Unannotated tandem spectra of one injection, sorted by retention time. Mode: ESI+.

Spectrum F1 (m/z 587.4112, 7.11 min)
strong (above 15% of base peak): m/z 584.384,584.883,585.388,587.412
weak (below 15%): m/z 261.116,261.145,317.171,331.176,349.266,444.326

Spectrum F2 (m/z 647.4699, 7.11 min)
strong (above 15% of base peak): m/z 319.191,367.286,645.442,647.467
weak (below 15%): m/z 109.101,163.111,293.061,529.352,645.396,645.514

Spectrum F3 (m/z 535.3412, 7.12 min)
strong (above 15% of base peak): m/z 145.102,476.316,533.375,535.339
weak (below 15%): m/z 95.087,209.089,215.143,225.113,297.270,475.317

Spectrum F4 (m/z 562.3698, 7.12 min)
strong (above 15% of base peak): m/z 559.411,560.417,562.369
weak (below 15%): m/z 138.073,167.101,201.011,305.225,522.373,559.147,560.135

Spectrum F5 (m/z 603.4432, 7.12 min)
strong (above 15% of base peak): m/z 603.446
weak (below 15%): m/z 227.182,278.176,427.357,449.319,487.322,506.345,542.348,601.368,601.410

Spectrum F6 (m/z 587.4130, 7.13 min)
strong (above 15% of base peak): m/z 183.119,584.384,584.875,584.916,585.386,587.411
weak (below 15%): m/z 125.094,349.274,527.304,585.135

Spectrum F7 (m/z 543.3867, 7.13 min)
strong (above 15% of base peak): m/z 540.858,543.385
weak (below 15%): m/z 105.075,167.103,180.182,234.161,245.141,540.356,541.368,541.851

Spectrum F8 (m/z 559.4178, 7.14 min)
strong (above 15% of base peak): m/z 301.210,559.417
weak (below 15%): m/z 93.069,224.150,284.153,302.214,303.219,339.271,434.137,557.402

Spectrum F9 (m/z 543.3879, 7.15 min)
strong (above 15% of base peak): m/z 540.357,540.859,543.388
weak (below 15%): m/z 135.983,140.958,145.110,213.118,215.133,480.769,541.353

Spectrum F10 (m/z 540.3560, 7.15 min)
strong (above 15% of base peak): m/z 540.357
weak (below 15%): m/z 135.120,167.107,313.270,465.352,479.328,519.351,537.374,538.352,538.371

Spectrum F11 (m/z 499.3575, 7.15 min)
strong (above 15% of base peak): m/z 499.359
weak (below 15%): m/z 93.069,95.094,143.076,211.156,335.735,387.781,496.385,497.351,497.389

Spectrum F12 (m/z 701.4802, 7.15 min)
strong (above 15% of base peak): m/z 699.463,701.477
weak (below 15%): m/z 213.110,261.142,321.235,391.246,399.212,431.293,561.370,637.446

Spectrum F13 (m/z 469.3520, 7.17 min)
strong (above 15% of base peak): m/z 91.056,96.087,157.088,220.143,347.203,449.315,466.314,466.829,467.340,469.349

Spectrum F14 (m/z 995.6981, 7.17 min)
strong (above 15% of base peak): m/z 507.328,509.344,510.346
weak (below 15%): m/z 505.355,508.332,508.363,533.289,573.385,992.634,993.669

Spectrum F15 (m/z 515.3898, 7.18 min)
strong (above 15% of base peak): m/z 515.391
weak (below 15%): m/z 202.118,227.135,239.241,248.129,257.245,261.141,275.258,513.358,513.403

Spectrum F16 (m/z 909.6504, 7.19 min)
strong (above 15% of base peak): m/z 909.648
weak (below 15%): m/z 459.348,481.340,487.301,533.374,615.358,905.548,905.642,906.567,907.603

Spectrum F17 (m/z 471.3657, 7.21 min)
strong (above 15% of base peak): m/z 471.365
weak (below 15%): m/z 53.917,109.104,135.116,178.019,193.164,251.112,257.220,342.804,354.234

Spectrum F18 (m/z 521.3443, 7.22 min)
strong (above 15% of base peak): m/z 209.078,211.092,267.117,313.277,519.325,519.363,521.346
weak (below 15%): m/z 97.102,239.233,257.249

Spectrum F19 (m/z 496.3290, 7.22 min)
strong (above 15% of base peak): m/z 123.081,457.328,493.350,496.335
weak (below 15%): m/z 89.091,225.113,245.135,300.037,478.401,493.311

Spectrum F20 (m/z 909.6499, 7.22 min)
strong (above 15% of base peak): m/z 909.646
weak (below 15%): m/z 202.203,313.276,523.362,782.674,905.576,906.581,906.631,907.564,907.634

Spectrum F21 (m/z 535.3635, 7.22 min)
strong (above 15% of base peak): m/z 533.339,533.371,535.360
weak (below 15%): m/z 79.947,111.078,122.103,161.060,180.992,307.279,339.292

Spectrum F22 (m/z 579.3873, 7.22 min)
strong (above 15% of base peak): m/z 267.121,577.384,577.400,579.385
weak (below 15%): m/z 196.122,265.090,313.276,323.144,323.184,416.281

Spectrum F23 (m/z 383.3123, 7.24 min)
strong (above 15% of base peak): m/z 383.313
weak (below 15%): m/z 107.925,142.019,151.992,168.100,174.988,185.991,283.262,321.251,363.215

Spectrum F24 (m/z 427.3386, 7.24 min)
strong (above 15% of base peak): m/z 427.337
weak (below 15%): m/z 96.042,98.074,129.070,133.097,157.117,186.183,190.193,213.171,243.165

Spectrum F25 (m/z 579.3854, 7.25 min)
strong (above 15% of base peak): m/z 267.121,577.382,579.385
weak (below 15%): m/z 183.095,187.148,265.104,268.118,323.144,393.743,528.534

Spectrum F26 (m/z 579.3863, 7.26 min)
strong (above 15% of base peak): m/z 577.393,579.385
weak (below 15%): m/z 137.073,149.098,267.118,268.123,289.100,313.274,563.953,577.459

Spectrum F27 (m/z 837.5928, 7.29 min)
strong (above 15% of base peak): m/z 837.590
weak (below 15%): m/z 267.117,335.204,373.236,523.363,682.474,818.514,834.528,835.510,835.547

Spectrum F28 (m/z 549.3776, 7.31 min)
strong (above 15% of base peak): m/z 165.092,211.090,339.288,340.294,547.351,549.376
weak (below 15%): m/z 183.061,210.084,212.094,546.344

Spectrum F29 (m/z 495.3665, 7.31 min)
strong (above 15% of base peak): m/z 98.990,166.075,185.138,313.282,379.250,493.350,495.366
weak (below 15%): m/z 135.117,149.094,310.295

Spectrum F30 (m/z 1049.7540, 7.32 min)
strong (above 15% of base peak): m/z 215.101,249.140,521.332,523.357,524.369,545.343,549.378,551.400,552.380,577.378

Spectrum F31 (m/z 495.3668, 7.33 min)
strong (above 15% of base peak): m/z 495.367
weak (below 15%): m/z 103.079,109.102,110.066,119.083,237.111,381.266,423.303,441.272,493.360

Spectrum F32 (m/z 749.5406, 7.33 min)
strong (above 15% of base peak): m/z 749.539
weak (below 15%): m/z 107.085,193.129,267.158,330.163,495.216,495.417,745.503,747.461,747.550

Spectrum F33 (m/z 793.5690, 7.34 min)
strong (above 15% of base peak): m/z 125.092,369.187,435.350,449.329,495.403,764.990,766.823,775.260,791.521,791.543

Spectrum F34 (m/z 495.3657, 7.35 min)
strong (above 15% of base peak): m/z 495.360
weak (below 15%): m/z 109.926,137.110,173.097,241.139,313.279,314.282,318.173,429.328,493.347

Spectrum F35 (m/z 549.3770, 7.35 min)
strong (above 15% of base peak): m/z 547.364,549.377
weak (below 15%): m/z 106.083,121.099,177.094,245.139,265.187,339.289,521.143,543.763

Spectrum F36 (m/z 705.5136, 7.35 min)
strong (above 15% of base peak): m/z 705.514
weak (below 15%): m/z 337.107,377.226,403.232,404.247,449.328,571.358,649.480,703.481,703.575

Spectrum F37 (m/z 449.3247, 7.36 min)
strong (above 15% of base peak): m/z 449.326
weak (below 15%): m/z 83.941,105.071,131.985,135.122,163.070,185.095,193.115,327.084,362.391

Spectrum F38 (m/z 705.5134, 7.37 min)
strong (above 15% of base peak): m/z 705.513
weak (below 15%): m/z 97.104,136.122,195.096,213.117,315.182,377.188,391.222,702.429,703.487

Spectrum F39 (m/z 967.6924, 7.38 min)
strong (above 15% of base peak): m/z 967.690
weak (below 15%): m/z 189.127,211.098,449.329,450.326,450.374,451.309,455.356,965.639,965.690

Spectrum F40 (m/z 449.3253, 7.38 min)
strong (above 15% of base peak): m/z 449.325
weak (below 15%): m/z 123.083,145.108,153.071,162.104,265.220,296.914,297.123,410.375,447.278

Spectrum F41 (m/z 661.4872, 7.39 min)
strong (above 15% of base peak): m/z 661.487
weak (below 15%): m/z 139.076,230.111,333.171,335.167,405.250,409.179,475.343,557.419,659.429

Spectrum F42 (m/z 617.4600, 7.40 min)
strong (above 15% of base peak): m/z 617.460
weak (below 15%): m/z 129.860,203.013,256.290,317.175,578.301,597.382,599.061,607.446,615.420

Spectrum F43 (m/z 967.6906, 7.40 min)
strong (above 15% of base peak): m/z 967.689
weak (below 15%): m/z 335.207,341.171,485.303,497.365,529.270,931.622,963.634,963.697,965.570

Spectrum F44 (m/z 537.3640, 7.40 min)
strong (above 15% of base peak): m/z 537.372
weak (below 15%): m/z 145.110,147.083,179.140,191.113,225.112,259.160,281.139,535.360,535.385

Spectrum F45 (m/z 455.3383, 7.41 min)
strong (above 15% of base peak): m/z 135.131,188.112,191.141,192.182,455.333
weak (below 15%): m/z 83.910,94.073,129.052,348.260,453.379

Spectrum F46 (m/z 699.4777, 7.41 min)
strong (above 15% of base peak): m/z 401.230,696.473,697.490,699.475
weak (below 15%): m/z 371.180,402.229,426.208,445.243,695.464,697.467

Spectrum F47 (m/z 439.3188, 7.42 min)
strong (above 15% of base peak): m/z 439.318
weak (below 15%): m/z 115.074,165.808,203.137,230.286,257.019,315.150,393.204,437.244,437.322

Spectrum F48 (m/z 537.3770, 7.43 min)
strong (above 15% of base peak): m/z 535.364,537.376
weak (below 15%): m/z 89.050,121.096,181.086,209.014,225.108,327.289,496.412,534.414

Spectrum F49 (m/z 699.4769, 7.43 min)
strong (above 15% of base peak): m/z 699.477
weak (below 15%): m/z 227.131,401.232,509.366,635.485,695.457,696.471,696.479,696.946,697.452

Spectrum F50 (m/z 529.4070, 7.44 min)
strong (above 15% of base peak): m/z 529.408
weak (below 15%): m/z 133.107,142.937,145.103,189.161,208.181,318.250,385.150,521.687,527.387

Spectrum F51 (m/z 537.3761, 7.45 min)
strong (above 15% of base peak): m/z 211.101,534.390,535.397,537.377
weak (below 15%): m/z 110.037,163.148,174.127,212.104,367.305,494.349

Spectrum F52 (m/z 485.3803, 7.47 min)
strong (above 15% of base peak): m/z 485.380
weak (below 15%): m/z 227.128,247.253,320.015,354.285,381.268,391.285,423.377,477.794,483.540

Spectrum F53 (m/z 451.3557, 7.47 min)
strong (above 15% of base peak): m/z 105.065,119.083,121.100,131.082,157.098,159.109,173.136,187.150,201.163,203.178

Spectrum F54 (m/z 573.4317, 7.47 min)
strong (above 15% of base peak): m/z 573.433
weak (below 15%): m/z 133.100,155.067,233.114,240.098,259.093,293.139,453.355,563.108,571.389

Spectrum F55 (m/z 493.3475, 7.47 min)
strong (above 15% of base peak): m/z 453.333,454.336,491.347,493.347
weak (below 15%): m/z 181.093,207.102,211.080,226.119,230.159,313.067

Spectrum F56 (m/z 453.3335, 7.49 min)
strong (above 15% of base peak): m/z 453.335
weak (below 15%): m/z 107.053,112.862,129.068,143.093,158.974,172.121,205.196,337.212,387.240

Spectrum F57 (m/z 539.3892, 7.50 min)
strong (above 15% of base peak): m/z 537.378,539.382
weak (below 15%): m/z 125.091,147.122,155.033,201.140,211.095,265.267,327.290,469.344

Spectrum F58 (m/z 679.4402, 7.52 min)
strong (above 15% of base peak): m/z 679.438
weak (below 15%): m/z 197.081,211.093,227.125,423.200,491.332,505.352,506.359,677.413,677.480

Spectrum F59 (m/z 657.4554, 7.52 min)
strong (above 15% of base peak): m/z 125.098,157.088,213.112,227.129,305.156,383.207,401.211,655.447,657.448
weak (below 15%): m/z 161.128

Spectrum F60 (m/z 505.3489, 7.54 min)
strong (above 15% of base peak): m/z 505.348
weak (below 15%): m/z 131.050,158.956,192.137,197.083,223.128,269.200,378.451,391.289,433.353

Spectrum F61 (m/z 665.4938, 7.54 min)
strong (above 15% of base peak): m/z 409.257,665.495
weak (below 15%): m/z 211.094,313.274,353.229,542.406,662.362,662.431,663.361,663.454

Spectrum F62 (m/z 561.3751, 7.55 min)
strong (above 15% of base peak): m/z 249.109,305.135,561.375
weak (below 15%): m/z 233.116,240.135,250.111,253.166,261.144,313.274,505.331

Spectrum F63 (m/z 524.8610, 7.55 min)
strong (above 15% of base peak): m/z 524.862
weak (below 15%): m/z 123.115,153.097,185.113,313.274,484.351,484.442,522.383,522.712,523.352

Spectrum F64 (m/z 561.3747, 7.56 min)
strong (above 15% of base peak): m/z 249.108,561.375
weak (below 15%): m/z 163.111,250.110,305.134,313.270,314.277,524.833,559.361,559.407

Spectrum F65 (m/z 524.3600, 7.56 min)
strong (above 15% of base peak): m/z 524.360
weak (below 15%): m/z 115.112,142.935,195.098,313.271,372.206,483.337,485.369,521.381,522.424

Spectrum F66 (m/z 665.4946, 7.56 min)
strong (above 15% of base peak): m/z 409.255,665.494
weak (below 15%): m/z 209.075,313.273,353.231,410.255,661.365,662.359,663.358,663.469

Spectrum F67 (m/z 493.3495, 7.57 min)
strong (above 15% of base peak): m/z 95.087,491.319,491.368,493.346
weak (below 15%): m/z 123.091,147.080,151.113,181.077,235.130,468.246

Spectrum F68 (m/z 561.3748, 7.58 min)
strong (above 15% of base peak): m/z 249.106,561.376
weak (below 15%): m/z 123.047,250.111,263.163,305.134,416.255,493.342,558.405,559.380

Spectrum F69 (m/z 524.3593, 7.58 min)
strong (above 15% of base peak): m/z 524.361
weak (below 15%): m/z 159.117,163.111,187.107,239.119,239.234,339.300,351.402,483.366,522.467

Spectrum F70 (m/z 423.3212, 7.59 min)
strong (above 15% of base peak): m/z 423.324
weak (below 15%): m/z 107.084,129.077,131.089,143.081,158.078,163.158,210.021,265.183,321.126

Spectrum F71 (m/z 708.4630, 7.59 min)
strong (above 15% of base peak): m/z 705.381,708.463
weak (below 15%): m/z 211.089,227.121,365.133,704.510,705.486,706.385,706.434,706.476

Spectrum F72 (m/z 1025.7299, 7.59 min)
strong (above 15% of base peak): m/z 1025.729
weak (below 15%): m/z 70.985,95.092,351.208,507.347,561.371,729.473,1020.613,1023.638,1023.696

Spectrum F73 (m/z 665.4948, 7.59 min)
strong (above 15% of base peak): m/z 663.472,665.493
weak (below 15%): m/z 220.925,227.185,269.194,353.231,380.217,654.418,662.359,662.445

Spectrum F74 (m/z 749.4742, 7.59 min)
strong (above 15% of base peak): m/z 267.122,493.232,747.513,749.477
weak (below 15%): m/z 97.103,239.089,263.118,561.365,629.456,745.517

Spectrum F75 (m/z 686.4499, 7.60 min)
strong (above 15% of base peak): m/z 686.452
weak (below 15%): m/z 209.078,340.294,435.190,503.334,654.409,683.433,683.486,683.944,684.460

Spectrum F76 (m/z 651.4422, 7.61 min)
strong (above 15% of base peak): m/z 440.357,467.356,477.360,491.331,585.402,586.432,648.442,649.422,649.455,651.443

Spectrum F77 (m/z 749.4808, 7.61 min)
strong (above 15% of base peak): m/z 111.044,125.098,265.111,267.123,493.226,561.380,629.458,747.468,747.540,749.482

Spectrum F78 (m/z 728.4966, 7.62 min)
strong (above 15% of base peak): m/z 728.496
weak (below 15%): m/z 227.135,388.252,415.252,470.251,670.439,725.395,725.499,725.810,726.125

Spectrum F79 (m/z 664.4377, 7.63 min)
strong (above 15% of base peak): m/z 664.439
weak (below 15%): m/z 405.202,408.278,450.315,467.380,547.361,649.492,661.460,662.367,662.454

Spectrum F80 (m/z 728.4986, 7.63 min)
strong (above 15% of base peak): m/z 728.499
weak (below 15%): m/z 174.957,227.125,469.236,471.328,515.364,658.766,724.322,725.488,726.508

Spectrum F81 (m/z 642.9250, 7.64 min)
strong (above 15% of base peak): m/z 642.926
weak (below 15%): m/z 155.100,317.175,318.172,320.146,596.445,640.428,640.463,640.925,641.335

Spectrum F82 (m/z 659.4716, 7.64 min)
strong (above 15% of base peak): m/z 361.237,657.461,659.464
weak (below 15%): m/z 93.072,211.097,349.218,351.211,401.214,405.232,656.470

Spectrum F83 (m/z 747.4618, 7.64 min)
strong (above 15% of base peak): m/z 143.126,211.092,227.126,265.103,491.221,729.474,744.178,744.709,745.504,747.461

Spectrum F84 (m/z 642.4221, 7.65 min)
strong (above 15% of base peak): m/z 642.423
weak (below 15%): m/z 313.275,317.170,318.171,319.180,472.297,639.419,639.450,640.440,640.476

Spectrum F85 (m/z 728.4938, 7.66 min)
strong (above 15% of base peak): m/z 728.495
weak (below 15%): m/z 329.241,417.215,423.338,642.439,643.427,725.482,725.527,726.154,726.486

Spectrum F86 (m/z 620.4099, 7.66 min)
strong (above 15% of base peak): m/z 620.410
weak (below 15%): m/z 291.191,347.219,361.195,367.210,415.280,617.435,617.530,618.370,618.435

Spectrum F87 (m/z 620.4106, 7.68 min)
strong (above 15% of base peak): m/z 620.410
weak (below 15%): m/z 307.142,319.189,445.332,477.344,617.441,618.320,618.423,618.441,618.908

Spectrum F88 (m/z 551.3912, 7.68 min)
strong (above 15% of base peak): m/z 211.096,245.136,549.384,551.393
weak (below 15%): m/z 108.089,125.062,163.113,209.087,212.124,531.460

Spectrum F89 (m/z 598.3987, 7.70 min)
strong (above 15% of base peak): m/z 598.399
weak (below 15%): m/z 261.150,317.176,533.390,538.373,567.364,595.370,595.421,596.410,596.518

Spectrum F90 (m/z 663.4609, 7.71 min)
strong (above 15% of base peak): m/z 209.079,211.095,351.174,351.215,407.203,407.240,409.218,477.353,598.396,661.463

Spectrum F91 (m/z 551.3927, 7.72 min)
strong (above 15% of base peak): m/z 549.382,551.392
weak (below 15%): m/z 182.125,209.080,211.094,267.123,341.310,363.337,369.691,385.344

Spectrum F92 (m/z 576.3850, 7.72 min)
strong (above 15% of base peak): m/z 576.385
weak (below 15%): m/z 195.101,211.096,233.076,234.082,321.161,507.366,508.366,573.377,574.393

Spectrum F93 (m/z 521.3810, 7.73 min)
strong (above 15% of base peak): m/z 209.114,521.382
weak (below 15%): m/z 107.080,157.017,211.106,223.106,224.231,265.144,477.378,519.358

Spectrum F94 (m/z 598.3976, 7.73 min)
strong (above 15% of base peak): m/z 595.414,598.398
weak (below 15%): m/z 149.099,226.960,343.194,429.319,451.332,533.377,551.766,596.398

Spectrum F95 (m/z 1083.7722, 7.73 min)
strong (above 15% of base peak): m/z 1083.775
weak (below 15%): m/z 226.950,551.394,552.394,573.401,637.441,687.434,756.569,1080.714,1081.746

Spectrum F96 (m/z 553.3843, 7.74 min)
strong (above 15% of base peak): m/z 551.392,553.384
weak (below 15%): m/z 144.075,211.097,267.114

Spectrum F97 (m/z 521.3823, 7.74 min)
strong (above 15% of base peak): m/z 209.113,519.376,521.382
weak (below 15%): m/z 164.036,210.126,236.939,268.888,363.251,379.172,389.263

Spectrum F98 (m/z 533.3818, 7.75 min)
strong (above 15% of base peak): m/z 533.385
weak (below 15%): m/z 147.083,195.098,221.117,228.131,249.113,277.141,339.296,491.352,531.375

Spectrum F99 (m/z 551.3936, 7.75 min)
strong (above 15% of base peak): m/z 375.206,551.391
weak (below 15%): m/z 117.920,211.098,245.132,254.143,327.212,483.814,545.359,549.460

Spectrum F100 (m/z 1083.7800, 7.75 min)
strong (above 15% of base peak): m/z 1083.778
weak (below 15%): m/z 125.102,245.132,376.293,533.306,533.372,587.394,589.408,1079.688,1081.745

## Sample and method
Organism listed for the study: Homo sapiens
Instrument: maXis
Study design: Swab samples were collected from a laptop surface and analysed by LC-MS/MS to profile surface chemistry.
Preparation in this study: Swabs of laptop surface extracted and analysed by LC-MS/MS on a Bruker maXis instrument.
This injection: material: laptop surface swab; setting: laptop surface
Study: laptop v3
